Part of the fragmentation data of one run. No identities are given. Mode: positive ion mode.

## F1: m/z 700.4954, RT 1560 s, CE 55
Masse 614.393 Int. 100; Masse 687.678 Int. 97; Masse 231.875 Int. 88; Masse 379.036 Int. 80

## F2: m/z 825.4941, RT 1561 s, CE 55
Masse 448.861 Int. 100; Masse 672.837 Int. 93; Masse 211.937 Int. 82; Masse 624.753 Int. 78

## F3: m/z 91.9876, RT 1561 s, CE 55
Masse 81.177 Int. 100; Masse 62.237 Int. 74; Masse 68.718 Int. 73

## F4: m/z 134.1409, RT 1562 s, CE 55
Masse 119.313 Int. 100; Masse 84.559 Int. 98; Masse 91.985 Int. 92; Masse 59.621 Int. 86; Masse 63.311 Int. 78

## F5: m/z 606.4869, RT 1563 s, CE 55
Masse 289.822 Int. 100; Masse 261.018 Int. 96; Masse 599.637 Int. 93; Masse 88.077 Int. 87; Masse 154.956 Int. 82; Masse 93.968 Int. 80; Masse 53.893 Int. 64

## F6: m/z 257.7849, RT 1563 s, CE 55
Masse 157.574 Int. 100; Masse 164.143 Int. 96; Masse 123.855 Int. 89; Masse 109.586 Int. 87; Masse 205.422 Int. 84; Masse 220.652 Int. 80

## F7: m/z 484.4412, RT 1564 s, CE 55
Masse 93.699 Int. 100; Masse 154.128 Int. 96; Masse 124.462 Int. 94; Masse 135.627 Int. 85; Masse 82.575 Int. 81

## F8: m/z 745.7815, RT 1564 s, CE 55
Masse 368.018 Int. 100; Masse 144.106 Int. 87; Masse 288.128 Int. 84; Masse 110.797 Int. 84; Masse 116.352 Int. 77; Masse 52.519 Int. 76; Masse 63.217 Int. 72; Masse 81.293 Int. 68

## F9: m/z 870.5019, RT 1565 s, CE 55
Masse 845.780 Int. 100; Masse 317.120 Int. 100; Masse 403.738 Int. 96; Masse 87.898 Int. 94; Masse 531.799 Int. 93; Masse 120.862 Int. 92

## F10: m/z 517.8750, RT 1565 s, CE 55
Masse 314.321 Int. 100; Masse 351.802 Int. 96; Masse 114.135 Int. 95; Masse 78.900 Int. 87

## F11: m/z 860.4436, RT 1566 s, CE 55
Masse 402.464 Int. 100; Masse 215.139 Int. 87; Masse 179.849 Int. 86; Masse 134.924 Int. 82

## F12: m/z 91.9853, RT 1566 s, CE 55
Masse 70.121 Int. 100; Masse 50.305 Int. 99; Masse 89.801 Int. 97

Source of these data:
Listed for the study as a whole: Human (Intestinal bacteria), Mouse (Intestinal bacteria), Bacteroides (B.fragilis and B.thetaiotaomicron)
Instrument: Thermo Q-Exactive HF
Run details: time: 24 h; treatment: 13C-labelled inulin tracer; method: Fmoc-derivatization-LC-HRMS; material: microbial cells; sample source: Human feces
Study: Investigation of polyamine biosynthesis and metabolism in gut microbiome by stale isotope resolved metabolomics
